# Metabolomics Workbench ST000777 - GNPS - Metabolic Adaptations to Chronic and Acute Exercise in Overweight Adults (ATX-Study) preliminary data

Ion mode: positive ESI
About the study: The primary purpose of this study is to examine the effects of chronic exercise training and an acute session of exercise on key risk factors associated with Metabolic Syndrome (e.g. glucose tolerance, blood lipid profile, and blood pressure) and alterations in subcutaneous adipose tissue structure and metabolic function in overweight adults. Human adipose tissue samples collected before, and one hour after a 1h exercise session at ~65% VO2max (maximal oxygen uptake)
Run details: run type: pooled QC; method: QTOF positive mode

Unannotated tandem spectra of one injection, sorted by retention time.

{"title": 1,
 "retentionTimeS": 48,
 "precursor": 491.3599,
 "mz": [491.3625,392.2544,308.1966,374.2385,455.3317,429.0414,429.3016,59.0633,88.1134],
 "intensity": [100.0,28.8,15.1,10.5,4.3,4.2,4.2,2.6,0.6]}

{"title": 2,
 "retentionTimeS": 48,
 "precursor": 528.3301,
 "mz": [511.2147,493.4070,511.2384,528.3245,468.1422,393.1384,493.3869,511.3964],
 "intensity": [100.0,58.0,54.6,50.8,39.1,35.9,22.3,13.6]}

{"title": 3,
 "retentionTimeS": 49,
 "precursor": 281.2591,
 "mz": [281.2580,100.9702,239.1440,98.9741,161.0395,100.9833,160.9947,159.0708,69.0485],
 "intensity": [100.0,30.5,28.6,18.4,16.8,8.0,6.7,3.3,2.2]}

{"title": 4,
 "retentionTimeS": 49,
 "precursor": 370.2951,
 "mz": [370.3000,311.2264,85.0307,312.1559,325.9926],
 "intensity": [100.0,9.8,7.0,5.6,1.4]}

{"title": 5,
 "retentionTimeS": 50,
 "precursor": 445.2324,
 "mz": [445.2292,296.9886,59.0601],
 "intensity": [100.0,16.3,3.6]}

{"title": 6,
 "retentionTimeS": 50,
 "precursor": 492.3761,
 "mz": [475.3004,392.2591,475.3190,184.0718,474.3025,102.1333,363.1862,251.0544],
 "intensity": [100.0,60.5,50.0,41.5,33.3,30.9,14.6,12.1]}

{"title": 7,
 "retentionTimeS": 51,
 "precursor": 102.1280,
 "mz": [102.1295,60.0474,60.0839],
 "intensity": [100.0,48.1,21.6]}

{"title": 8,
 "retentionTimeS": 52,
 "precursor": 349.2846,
 "mz": [276.1927,276.2069,253.9990,296.9202,286.9392,164.0415],
 "intensity": [100.0,42.0,26.9,19.4,19.0,7.2]}

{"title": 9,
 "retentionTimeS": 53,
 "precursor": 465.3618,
 "mz": [465.3687,405.2288,257.0414,447.3431,404.9802],
 "intensity": [100.0,18.3,18.2,14.4,4.6]}

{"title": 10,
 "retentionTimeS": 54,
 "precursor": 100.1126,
 "mz": [100.1140,55.0570,83.0877,53.0405],
 "intensity": [100.0,99.5,75.4,4.8]}

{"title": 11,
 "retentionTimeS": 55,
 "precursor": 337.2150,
 "mz": [337.2139,216.9481],
 "intensity": [100.0,5.2]}

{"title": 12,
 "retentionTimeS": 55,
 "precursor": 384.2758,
 "mz": [384.2789,255.1225,367.2990],
 "intensity": [100.0,47.3,6.3]}

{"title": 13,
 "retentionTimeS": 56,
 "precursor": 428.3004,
 "mz": [428.3053,271.1526,102.1264,88.1139,100.1110,102.1347,100.1223],
 "intensity": [100.0,23.2,13.1,7.1,6.5,2.2,2.2]}

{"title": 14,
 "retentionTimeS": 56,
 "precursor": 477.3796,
 "mz": [477.3799,102.1278],
 "intensity": [100.0,10.9]}

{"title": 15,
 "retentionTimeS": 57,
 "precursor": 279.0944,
 "mz": [159.0338,98.9754,158.9971,279.0968,149.0221,219.0558,201.0435,219.0904,220.9268,157.0548,173.0479,205.0907],
 "intensity": [100.0,78.9,72.7,45.1,39.6,29.7,20.7,19.2,7.2,6.1,4.3,2.3]}

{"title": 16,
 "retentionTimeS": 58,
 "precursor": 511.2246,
 "mz": [511.2286,493.3832,215.0510,393.1490],
 "intensity": [100.0,14.1,6.2,4.2]}

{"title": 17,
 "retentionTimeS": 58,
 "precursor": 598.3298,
 "mz": [598.3306,88.1158,477.1767,511.2192],
 "intensity": [100.0,10.1,6.1,4.2]}

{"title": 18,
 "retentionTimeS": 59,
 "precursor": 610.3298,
 "mz": [610.3312,511.2281,550.2942,511.2476,355.0684,100.1129,221.0905,119.0838,266.9999,511.2112,184.0790],
 "intensity": [100.0,16.4,6.9,6.7,6.1,5.3,5.2,3.9,3.8,2.7,0.8]}

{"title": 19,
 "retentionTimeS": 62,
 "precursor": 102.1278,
 "mz": [102.1299,60.0478,60.0846,58.0679],
 "intensity": [100.0,31.3,17.6,0.7]}

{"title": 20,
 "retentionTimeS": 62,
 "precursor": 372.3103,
 "mz": [372.3124,355.1129,59.0641,355.0991,85.0329,327.2063,313.2293,327.2273,133.0872,60.0837,60.0703,144.0995],
 "intensity": [100.0,27.7,16.7,10.9,10.5,7.2,5.6,4.3,3.7,3.7,1.2,1.0]}

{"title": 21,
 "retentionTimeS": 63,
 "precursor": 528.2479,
 "mz": [511.2279,393.1475,493.3847,119.0857],
 "intensity": [100.0,21.4,7.2,3.5]}

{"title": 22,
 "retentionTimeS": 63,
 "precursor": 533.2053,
 "mz": [533.2103,474.2200,516.3662,515.3532],
 "intensity": [100.0,8.6,5.4,1.8]}

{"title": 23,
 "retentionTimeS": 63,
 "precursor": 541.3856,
 "mz": [541.3873,482.2512,482.2304,497.0045,482.2185,262.9807,481.2150,104.1083],
 "intensity": [100.0,18.1,12.5,9.2,6.8,5.0,2.3,2.1]}

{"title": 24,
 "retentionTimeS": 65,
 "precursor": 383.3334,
 "mz": [301.1447,322.9880,383.3345,322.9601,301.1215,130.9322,172.9798],
 "intensity": [100.0,59.7,49.4,21.7,15.7,13.8,4.0]}

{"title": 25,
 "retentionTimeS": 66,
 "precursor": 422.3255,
 "mz": [422.3289,377.2661],
 "intensity": [100.0,4.6]}

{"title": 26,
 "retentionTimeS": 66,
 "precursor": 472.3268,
 "mz": [472.3250,315.1801,427.3136,165.0948,455.3712,391.3519],
 "intensity": [100.0,27.3,13.8,12.8,7.1,4.4]}

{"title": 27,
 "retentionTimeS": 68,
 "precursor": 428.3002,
 "mz": [368.0058,100.1148,299.1495,277.2167,411.2714,88.1147,271.1648,102.1296],
 "intensity": [100.0,91.3,75.1,43.4,35.2,32.6,28.6,21.9]}

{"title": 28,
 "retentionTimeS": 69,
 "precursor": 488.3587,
 "mz": [488.3527,359.2107,471.3282,121.0629,277.2249,57.0691],
 "intensity": [100.0,41.8,41.4,20.5,16.1,3.1]}

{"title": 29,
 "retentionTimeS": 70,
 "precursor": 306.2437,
 "mz": [219.1765,203.1398,289.1667,113.0606,183.9868],
 "intensity": [100.0,13.7,11.0,10.3,2.2]}

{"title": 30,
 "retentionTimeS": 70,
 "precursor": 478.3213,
 "mz": [478.3248,337.2710,434.2643,357.9341,285.1451],
 "intensity": [100.0,37.2,8.7,4.5,1.0]}
